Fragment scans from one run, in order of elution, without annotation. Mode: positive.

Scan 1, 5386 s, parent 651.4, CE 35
633.4 / 67.97 | 620.4 / 12.49 | 591.1 / 23.55 | 570.6 / 13.21 | 510.4 / 15.71 | 411.0 / 24.10 | 330.3 / 15.22 | 329.2 / 40.16 | 325.1 / 18.05 | 323.2 / 23.54 | 300.3 / 100.00 | 299.7 / 21.77 | 285.2 / 13.90 | 273.5 / 14.95

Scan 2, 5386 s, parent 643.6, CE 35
626.4 / 18.13 | 625.4 / 100.00 | 611.3 / 41.50 | 610.0 / 11.05 | 607.4 / 8.45 | 597.7 / 8.52 | 585.4 / 14.84 | 583.2 / 11.18 | 581.4 / 6.63 | 553.4 / 6.62 | 522.2 / 6.90 | 371.0 / 8.75 | 336.2 / 8.50 | 291.5 / 11.08

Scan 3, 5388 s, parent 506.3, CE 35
488.2 / 100.00 | 474.5 / 2.03 | 445.1 / 3.27 | 365.3 / 72.46 | 334.4 / 2.19 | 291.2 / 6.27

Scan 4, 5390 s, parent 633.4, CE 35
616.5 / 100.00 | 615.9 / 32.18 | 593.0 / 23.75 | 554.6 / 39.38 | 542.6 / 25.00 | 423.3 / 47.41 | 410.3 / 49.17 | 409.2 / 42.75 | 387.3 / 20.37 | 359.2 / 16.17 | 353.0 / 15.95 | 287.2 / 17.19 | 222.1 / 26.22 | 221.3 / 29.00

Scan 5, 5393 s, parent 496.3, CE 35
478.3 / 100.00 | 184.0 / 41.26

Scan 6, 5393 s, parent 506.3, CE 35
488.2 / 100.00 | 475.6 / 2.30 | 474.5 / 2.31 | 460.7 / 2.24 | 445.1 / 4.02 | 365.3 / 64.79 | 347.4 / 2.80 | 334.6 / 3.45 | 291.2 / 4.62

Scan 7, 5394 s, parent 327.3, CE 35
314.2 / 4.08 | 313.5 / 2.19 | 310.2 / 100.00 | 300.2 / 3.26 | 292.0 / 3.31 | 282.3 / 4.46 | 250.2 / 7.77 | 249.2 / 2.70 | 228.2 / 4.05 | 227.4 / 2.44 | 214.2 / 5.19 | 155.8 / 3.07 | 143.0 / 2.76 | 129.9 / 2.26

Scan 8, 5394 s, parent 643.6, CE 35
626.4 / 22.73 | 625.4 / 100.00 | 611.3 / 87.94 | 610.6 / 12.55 | 607.3 / 25.44 | 585.4 / 14.32 | 583.0 / 19.02 | 576.4 / 8.31 | 568.2 / 11.10 | 491.1 / 11.36 | 349.4 / 12.43 | 336.3 / 19.21 | 335.4 / 25.66 | 211.1 / 12.12

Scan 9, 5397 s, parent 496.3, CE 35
478.4 / 100.00 | 184.0 / 36.79

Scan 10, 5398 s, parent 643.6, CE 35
625.4 / 100.00 | 619.8 / 6.34 | 611.3 / 24.06 | 609.4 / 13.72 | 607.5 / 12.62 | 597.4 / 9.39 | 594.4 / 8.45 | 585.5 / 9.39 | 583.4 / 20.00 | 546.3 / 14.99 | 493.8 / 7.74 | 363.2 / 6.56 | 339.0 / 6.33 | 335.5 / 17.41

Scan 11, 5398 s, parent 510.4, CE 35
493.4 / 100.00 | 492.3 / 84.91 | 478.4 / 64.31 | 469.2 / 56.30 | 465.4 / 78.71 | 464.4 / 81.93 | 460.9 / 83.25 | 459.9 / 56.45 | 442.3 / 51.07 | 397.4 / 57.91 | 351.2 / 71.68 | 347.2 / 53.66 | 285.1 / 47.00 | 210.2 / 61.96

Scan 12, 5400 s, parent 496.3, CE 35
478.4 / 100.00 | 184.0 / 34.28

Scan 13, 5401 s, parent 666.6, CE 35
649.3 / 45.21 | 648.3 / 100.00 | 635.0 / 20.47 | 630.6 / 24.28 | 622.6 / 17.98 | 620.5 / 33.20 | 617.6 / 18.15 | 610.3 / 36.18 | 606.3 / 21.91 | 598.7 / 22.86 | 554.2 / 16.88 | 358.8 / 15.77 | 345.4 / 21.26 | 233.3 / 18.24

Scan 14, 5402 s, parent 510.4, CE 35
502.1 / 31.79 | 492.2 / 100.00 | 464.1 / 21.41 | 459.8 / 17.37 | 452.3 / 16.97 | 450.8 / 24.68 | 415.3 / 17.00 | 362.3 / 37.74 | 348.4 / 21.58 | 334.0 / 43.53 | 332.7 / 24.21 | 322.2 / 16.17 | 310.0 / 21.89 | 260.1 / 16.52

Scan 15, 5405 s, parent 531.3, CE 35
513.5 / 100.00 | 512.9 / 71.09 | 493.3 / 60.94 | 488.5 / 45.34 | 485.4 / 54.98 | 482.5 / 39.14 | 481.5 / 33.62 | 464.2 / 56.05 | 399.1 / 54.88 | 385.3 / 32.28 | 357.3 / 37.45 | 302.9 / 38.94 | 287.1 / 36.23 | 282.2 / 45.87

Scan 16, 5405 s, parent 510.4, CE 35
492.3 / 100.00 | 486.5 / 59.23 | 479.1 / 43.02 | 465.2 / 65.53 | 461.5 / 34.42 | 431.2 / 49.85 | 405.3 / 38.06 | 374.1 / 31.81 | 369.2 / 46.29 | 314.4 / 42.80 | 283.2 / 75.78 | 191.3 / 68.36 | 184.3 / 40.43 | 164.2 / 48.27

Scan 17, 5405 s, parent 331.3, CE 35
313.2 / 100.00 | 303.3 / 2.67

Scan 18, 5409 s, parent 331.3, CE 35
316.1 / 3.13 | 313.2 / 100.00 | 303.3 / 5.05

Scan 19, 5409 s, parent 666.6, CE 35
649.6 / 56.88 | 648.8 / 100.00 | 648.1 / 68.90 | 633.8 / 40.11 | 630.8 / 60.30 | 620.1 / 63.09 | 616.6 / 26.73 | 608.1 / 42.80 | 567.0 / 28.96 | 439.8 / 39.14 | 345.0 / 28.37 | 311.7 / 27.05 | 277.2 / 33.64 | 255.3 / 33.30

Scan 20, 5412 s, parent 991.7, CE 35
599.3 / 9.35 | 510.5 / 7.51 | 496.3 / 100.00 | 478.4 / 43.16

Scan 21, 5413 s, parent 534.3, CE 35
520.2 / 5.99 | 517.2 / 3.54 | 516.3 / 20.56 | 475.2 / 100.00 | 393.8 / 2.90 | 359.2 / 9.80 | 282.6 / 3.44 | 251.1 / 3.03 | 184.0 / 6.49

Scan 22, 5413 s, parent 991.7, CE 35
933.4 / 3.27 | 600.2 / 6.22 | 599.2 / 10.41 | 511.3 / 6.66 | 510.4 / 6.88 | 497.4 / 78.03 | 496.3 / 100.00 | 479.3 / 30.59 | 478.4 / 41.38

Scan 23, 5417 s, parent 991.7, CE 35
599.3 / 10.86 | 510.5 / 7.18 | 496.3 / 100.00 | 478.4 / 36.43

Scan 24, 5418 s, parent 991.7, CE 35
600.2 / 2.74 | 599.2 / 9.12 | 510.3 / 6.70 | 497.4 / 28.08 | 496.3 / 100.00 | 479.4 / 8.40 | 478.3 / 36.77

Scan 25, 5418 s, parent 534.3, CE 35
516.5 / 18.88 | 490.6 / 2.39 | 475.3 / 100.00 | 359.1 / 8.81 | 183.9 / 3.40

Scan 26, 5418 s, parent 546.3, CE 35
528.2 / 100.00 | 503.2 / 24.37 | 485.3 / 68.60 | 448.4 / 4.18 | 405.3 / 43.77 | 392.4 / 2.82 | 387.2 / 2.26 | 380.3 / 7.57 | 362.2 / 5.92 | 351.3 / 2.35 | 331.3 / 5.90 | 319.2 / 2.46

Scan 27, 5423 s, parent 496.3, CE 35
478.4 / 100.00 | 183.9 / 32.76

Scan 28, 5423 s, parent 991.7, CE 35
599.2 / 9.20 | 510.4 / 5.91 | 496.3 / 100.00 | 478.5 / 33.35

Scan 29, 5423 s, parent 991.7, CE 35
600.3 / 3.01 | 599.2 / 9.38 | 510.3 / 6.67 | 497.3 / 27.54 | 496.3 / 100.00 | 479.5 / 9.55 | 478.3 / 43.07

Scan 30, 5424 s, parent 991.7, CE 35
934.7 / 3.11 | 601.2 / 6.02 | 600.2 / 9.84 | 599.2 / 7.68 | 512.4 / 3.93 | 511.4 / 9.06 | 510.4 / 6.52 | 498.4 / 46.66 | 497.3 / 100.00 | 496.3 / 94.34 | 480.4 / 18.92 | 479.3 / 47.12 | 478.4 / 41.06 | 419.2 / 2.02

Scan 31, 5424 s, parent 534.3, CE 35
516.4 / 19.20 | 475.3 / 100.00 | 359.1 / 6.27 | 284.2 / 2.21 | 184.0 / 5.29

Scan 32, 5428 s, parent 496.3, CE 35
478.3 / 100.00 | 183.9 / 30.42

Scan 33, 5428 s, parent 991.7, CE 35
933.4 / 2.52 | 600.3 / 10.04 | 599.2 / 6.35 | 511.3 / 6.56 | 510.4 / 6.63 | 498.4 / 15.66 | 497.3 / 100.00 | 496.3 / 93.60 | 480.4 / 6.46 | 479.4 / 37.96 | 478.3 / 34.59 | 419.3 / 2.04

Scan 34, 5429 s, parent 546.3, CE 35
528.2 / 100.00 | 503.3 / 26.93 | 485.3 / 67.29 | 448.4 / 3.91 | 405.3 / 45.92 | 392.5 / 2.45 | 387.2 / 2.16 | 380.2 / 7.35 | 362.2 / 6.07 | 331.3 / 2.93

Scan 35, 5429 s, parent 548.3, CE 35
530.2 / 100.00 | 529.3 / 17.19 | 505.3 / 23.90 | 504.2 / 2.32 | 487.3 / 69.14 | 486.4 / 12.67 | 407.3 / 49.93 | 406.1 / 8.25

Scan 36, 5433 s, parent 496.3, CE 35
478.4 / 100.00 | 184.0 / 35.91

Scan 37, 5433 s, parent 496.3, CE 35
479.5 / 100.00 | 478.5 / 27.03 | 184.9 / 8.58 | 184.0 / 34.06

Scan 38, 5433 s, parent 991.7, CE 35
601.3 / 2.84 | 600.3 / 10.28 | 599.3 / 6.76 | 511.4 / 6.92 | 510.3 / 4.72 | 498.4 / 19.41 | 497.3 / 100.00 | 496.4 / 92.97 | 480.4 / 6.31 | 479.4 / 35.86 | 478.4 / 38.96

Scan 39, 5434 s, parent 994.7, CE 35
935.6 / 7.59 | 602.3 / 5.68 | 601.2 / 7.94 | 600.2 / 7.38 | 512.4 / 5.56 | 511.6 / 8.23 | 499.4 / 23.22 | 498.4 / 100.00 | 497.3 / 96.73 | 496.3 / 61.62 | 481.4 / 10.22 | 480.4 / 33.62 | 479.4 / 35.33 | 478.3 / 22.20

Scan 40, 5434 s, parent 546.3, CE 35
528.3 / 100.00 | 503.3 / 26.64 | 485.3 / 71.92 | 448.4 / 2.38 | 405.3 / 40.60 | 392.5 / 2.22 | 380.3 / 6.98 | 374.5 / 2.94 | 366.2 / 2.44 | 362.3 / 7.59 | 351.3 / 4.34 | 331.3 / 3.05 | 319.4 / 2.15

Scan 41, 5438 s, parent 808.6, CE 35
790.7 / 2.18 | 496.4 / 100.00 | 437.1 / 2.81 | 419.3 / 14.89 | 313.4 / 6.63

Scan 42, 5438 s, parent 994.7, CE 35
975.7 / 4.14 | 602.3 / 4.52 | 601.4 / 10.38 | 600.3 / 11.19 | 512.6 / 6.61 | 510.3 / 6.04 | 499.5 / 19.91 | 498.3 / 70.12 | 497.3 / 100.00 | 496.3 / 65.28 | 481.3 / 8.26 | 480.3 / 33.40 | 479.3 / 31.45 | 478.4 / 31.01

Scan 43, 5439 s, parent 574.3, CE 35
556.4 / 26.54 | 555.6 / 4.91 | 478.4 / 3.40 | 313.3 / 3.96 | 262.0 / 100.00 | 244.0 / 7.98 | 202.9 / 4.10 | 184.9 / 10.55 | 182.0 / 11.09

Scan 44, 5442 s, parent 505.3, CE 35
487.2 / 32.30 | 469.3 / 5.90 | 407.4 / 4.93 | 393.3 / 98.54 | 375.2 / 99.17 | 357.3 / 100.00 | 339.2 / 31.45 | 329.2 / 10.50 | 303.2 / 10.25 | 279.2 / 5.49 | 277.2 / 26.07 | 261.1 / 22.38 | 259.2 / 6.56 | 201.1 / 5.26

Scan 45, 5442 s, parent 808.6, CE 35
497.0 / 2.05 | 496.3 / 100.00 | 478.4 / 2.69 | 437.1 / 2.20 | 419.3 / 17.80 | 313.3 / 8.57

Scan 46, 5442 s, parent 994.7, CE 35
976.1 / 3.11 | 601.1 / 4.40 | 600.3 / 6.93 | 599.3 / 3.62 | 512.5 / 7.16 | 511.2 / 4.27 | 499.3 / 32.37 | 498.3 / 63.04 | 497.4 / 100.00 | 496.3 / 55.71 | 481.3 / 6.35 | 480.4 / 24.29 | 479.4 / 27.95 | 478.4 / 17.46

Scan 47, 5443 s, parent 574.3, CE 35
556.3 / 29.15 | 478.5 / 3.01 | 313.3 / 4.20 | 262.1 / 100.00 | 244.1 / 7.88 | 202.8 / 2.64 | 184.9 / 11.44 | 182.0 / 6.12 | 166.8 / 2.28

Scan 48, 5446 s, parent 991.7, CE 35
599.2 / 9.10 | 510.5 / 6.75 | 496.3 / 100.00 | 478.4 / 39.11

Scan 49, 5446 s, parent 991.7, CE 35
600.4 / 2.91 | 599.2 / 9.01 | 510.4 / 6.83 | 497.3 / 28.30 | 496.3 / 100.00 | 479.4 / 8.15 | 478.4 / 41.53

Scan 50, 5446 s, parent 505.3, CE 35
487.3 / 27.66 | 469.3 / 10.36 | 393.2 / 92.33 | 375.2 / 81.35 | 373.3 / 5.00 | 357.3 / 100.00 | 339.3 / 29.49 | 329.3 / 9.51 | 315.3 / 5.31 | 303.3 / 6.13 | 277.2 / 18.84 | 261.1 / 15.17 | 259.1 / 8.36 | 243.2 / 7.51

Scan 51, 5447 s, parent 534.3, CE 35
516.4 / 16.89 | 475.2 / 100.00 | 184.1 / 3.17

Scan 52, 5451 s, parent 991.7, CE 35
599.3 / 8.76 | 510.4 / 6.96 | 496.3 / 100.00 | 478.4 / 36.25

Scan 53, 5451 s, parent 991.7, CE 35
600.3 / 3.31 | 599.2 / 10.02 | 511.5 / 2.29 | 510.3 / 7.06 | 497.3 / 27.15 | 496.3 / 100.00 | 479.4 / 8.76 | 478.3 / 36.57

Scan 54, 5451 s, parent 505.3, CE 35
487.3 / 34.94 | 469.4 / 5.07 | 393.3 / 82.71 | 375.3 / 100.00 | 357.2 / 88.87 | 339.2 / 27.69 | 329.3 / 6.57 | 321.3 / 4.55 | 315.3 / 6.11 | 303.2 / 10.17 | 277.2 / 26.17 | 261.2 / 18.74 | 259.2 / 4.92 | 243.2 / 4.27

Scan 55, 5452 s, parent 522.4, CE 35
504.3 / 70.85 | 347.2 / 2.15 | 346.1 / 2.67 | 184.0 / 100.00

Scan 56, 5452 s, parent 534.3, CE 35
516.3 / 12.63 | 475.1 / 100.00 | 184.1 / 3.92

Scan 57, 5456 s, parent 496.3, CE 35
478.3 / 100.00 | 184.0 / 34.86

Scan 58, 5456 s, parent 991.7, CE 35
932.5 / 2.38 | 599.2 / 11.57 | 510.4 / 6.10 | 496.3 / 100.00 | 478.3 / 42.36

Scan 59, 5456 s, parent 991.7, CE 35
600.2 / 2.11 | 599.2 / 9.17 | 510.4 / 7.70 | 497.3 / 15.47 | 496.3 / 100.00 | 479.4 / 5.26 | 478.3 / 36.74

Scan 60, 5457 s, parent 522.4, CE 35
504.4 / 64.99 | 184.0 / 100.00

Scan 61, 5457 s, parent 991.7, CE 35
601.2 / 5.53 | 600.2 / 14.93 | 599.2 / 5.22 | 512.3 / 2.17 | 511.3 / 6.55 | 510.4 / 6.99 | 498.4 / 28.32 | 497.3 / 100.00 | 496.3 / 82.96 | 480.4 / 9.79 | 479.4 / 36.13 | 478.4 / 35.38

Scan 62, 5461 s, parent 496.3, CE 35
478.3 / 100.00 | 184.0 / 35.64

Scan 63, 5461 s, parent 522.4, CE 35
504.3 / 59.38 | 183.9 / 100.00

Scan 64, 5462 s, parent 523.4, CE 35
514.4 / 2.51 | 505.4 / 71.04 | 504.5 / 6.86 | 478.4 / 7.29 | 347.1 / 7.94 | 185.0 / 23.34 | 184.0 / 100.00

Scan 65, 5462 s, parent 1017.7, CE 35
958.5 / 3.42 | 679.3 / 7.62 | 625.3 / 10.42 | 536.3 / 3.98 | 522.3 / 56.88 | 510.4 / 5.14 | 504.5 / 34.57 | 496.3 / 100.00 | 478.3 / 38.84

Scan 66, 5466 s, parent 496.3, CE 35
478.3 / 100.00 | 184.0 / 34.20

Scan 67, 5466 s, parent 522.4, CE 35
505.4 / 61.18 | 504.5 / 16.37 | 478.3 / 3.35 | 347.1 / 4.31 | 185.0 / 22.38 | 184.0 / 100.00

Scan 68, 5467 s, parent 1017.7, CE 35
958.7 / 3.14 | 679.3 / 5.98 | 625.3 / 15.10 | 536.3 / 4.65 | 522.3 / 72.95 | 510.4 / 10.24 | 504.5 / 26.10 | 496.3 / 100.00 | 478.4 / 44.41

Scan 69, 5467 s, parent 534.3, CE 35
517.5 / 2.39 | 516.3 / 12.21 | 488.4 / 2.01 | 475.2 / 100.00 | 359.1 / 8.03 | 184.0 / 6.79

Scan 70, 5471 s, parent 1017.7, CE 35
999.3 / 2.36 | 958.5 / 3.60 | 679.2 / 7.42 | 625.3 / 13.43 | 536.4 / 3.90 | 522.3 / 77.29 | 510.5 / 10.25 | 504.4 / 29.37 | 496.3 / 100.00 | 478.3 / 43.02 | 419.3 / 2.15

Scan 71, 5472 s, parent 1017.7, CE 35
959.4 / 5.50 | 679.3 / 8.84 | 626.4 / 6.88 | 625.3 / 12.88 | 523.4 / 35.96 | 522.2 / 77.25 | 511.3 / 6.50 | 510.3 / 6.30 | 505.4 / 12.78 | 504.4 / 26.61 | 497.4 / 45.53 | 496.3 / 100.00 | 479.3 / 17.77 | 478.4 / 47.44

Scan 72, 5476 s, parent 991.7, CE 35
599.2 / 7.21 | 510.4 / 8.22 | 496.4 / 100.00 | 478.3 / 36.45

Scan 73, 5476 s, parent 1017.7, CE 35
959.7 / 5.37 | 680.5 / 5.91 | 679.4 / 9.11 | 626.3 / 5.51 | 625.3 / 9.01 | 523.3 / 44.90 | 522.2 / 53.96 | 510.5 / 6.26 | 505.4 / 18.57 | 504.5 / 25.83 | 497.4 / 60.69 | 496.3 / 100.00 | 479.4 / 23.75 | 478.3 / 34.28

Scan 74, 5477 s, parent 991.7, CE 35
600.3 / 4.71 | 599.3 / 10.07 | 511.4 / 3.50 | 510.2 / 6.43 | 497.4 / 43.14 | 496.3 / 100.00 | 479.4 / 15.36 | 478.4 / 33.94

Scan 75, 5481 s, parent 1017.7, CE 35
680.4 / 6.17 | 626.4 / 8.48 | 625.4 / 7.48 | 536.2 / 5.04 | 523.3 / 41.06 | 522.3 / 67.92 | 511.4 / 4.06 | 510.5 / 7.18 | 505.4 / 15.59 | 504.4 / 20.02 | 497.3 / 60.50 | 496.3 / 100.00 | 479.3 / 21.77 | 478.4 / 39.06

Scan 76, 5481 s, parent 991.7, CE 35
932.5 / 4.38 | 697.4 / 2.29 | 681.4 / 3.29 | 599.3 / 8.76 | 510.4 / 6.39 | 496.4 / 100.00 | 478.4 / 34.79

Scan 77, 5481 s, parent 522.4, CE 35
506.3 / 93.75 | 505.3 / 2.55 | 504.3 / 3.73 | 479.4 / 3.40 | 478.3 / 5.00 | 348.0 / 3.54 | 346.9 / 2.02 | 186.0 / 27.83 | 184.9 / 39.33 | 184.0 / 100.00

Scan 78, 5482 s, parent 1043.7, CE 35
705.2 / 13.07 | 536.3 / 7.68 | 522.3 / 100.00 | 504.4 / 42.07

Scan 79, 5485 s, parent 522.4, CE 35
504.3 / 63.92 | 183.9 / 100.00

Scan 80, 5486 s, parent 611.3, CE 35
593.2 / 2.78 | 579.3 / 3.94 | 568.4 / 10.15 | 567.3 / 100.00 | 565.4 / 21.78 | 551.2 / 7.34 | 538.3 / 20.73 | 537.3 / 24.45

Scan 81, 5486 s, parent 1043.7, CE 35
984.3 / 3.59 | 705.2 / 17.99 | 536.3 / 5.75 | 522.3 / 100.00 | 504.5 / 38.38

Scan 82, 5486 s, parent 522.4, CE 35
506.3 / 100.00 | 504.5 / 2.55 | 348.2 / 2.84 | 331.1 / 2.77 | 186.0 / 27.51 | 185.0 / 41.89 | 184.0 / 86.47

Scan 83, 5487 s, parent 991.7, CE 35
713.3 / 2.46 | 681.4 / 6.17 | 599.1 / 4.68 | 510.4 / 6.41 | 496.3 / 100.00 | 478.4 / 29.00

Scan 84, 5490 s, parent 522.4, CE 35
504.4 / 63.18 | 184.0 / 100.00

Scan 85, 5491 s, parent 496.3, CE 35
478.3 / 100.00 | 184.0 / 33.54

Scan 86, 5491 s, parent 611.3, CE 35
579.3 / 4.19 | 568.4 / 8.08 | 567.3 / 100.00 | 565.3 / 22.55 | 551.3 / 5.04 | 538.3 / 21.06 | 537.3 / 24.05 | 493.3 / 2.26

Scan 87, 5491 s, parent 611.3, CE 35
580.3 / 4.82 | 579.3 / 2.69 | 569.3 / 4.32 | 568.4 / 100.00 | 567.4 / 49.88 | 566.4 / 23.44 | 565.4 / 13.89 | 552.4 / 5.22 | 551.4 / 3.45 | 539.3 / 18.92 | 538.3 / 32.91 | 537.3 / 14.75 | 536.6 / 2.51 | 494.4 / 2.92

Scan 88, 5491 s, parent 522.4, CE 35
506.3 / 97.46 | 504.3 / 4.64 | 348.1 / 2.84 | 331.2 / 3.57 | 313.1 / 2.54 | 186.0 / 30.08 | 185.0 / 45.90 | 184.0 / 100.00

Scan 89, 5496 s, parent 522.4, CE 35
504.4 / 64.65 | 184.0 / 100.00

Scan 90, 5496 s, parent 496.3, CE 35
478.3 / 100.00 | 184.0 / 34.91

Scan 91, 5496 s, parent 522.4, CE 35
505.4 / 51.22 | 504.4 / 26.78 | 347.2 / 2.68 | 185.0 / 16.48 | 183.9 / 100.00

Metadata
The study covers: Daucus carota, Capsicum annuum, Malus pumila, Brassica oleracea var. italica
Instrument: LTQ-FT (Thermo Fisher Scientific)
Sample: tissue: shoot; isolate: KDRI2022_SE62_KP013; organism: Spinacia oleracea
Title: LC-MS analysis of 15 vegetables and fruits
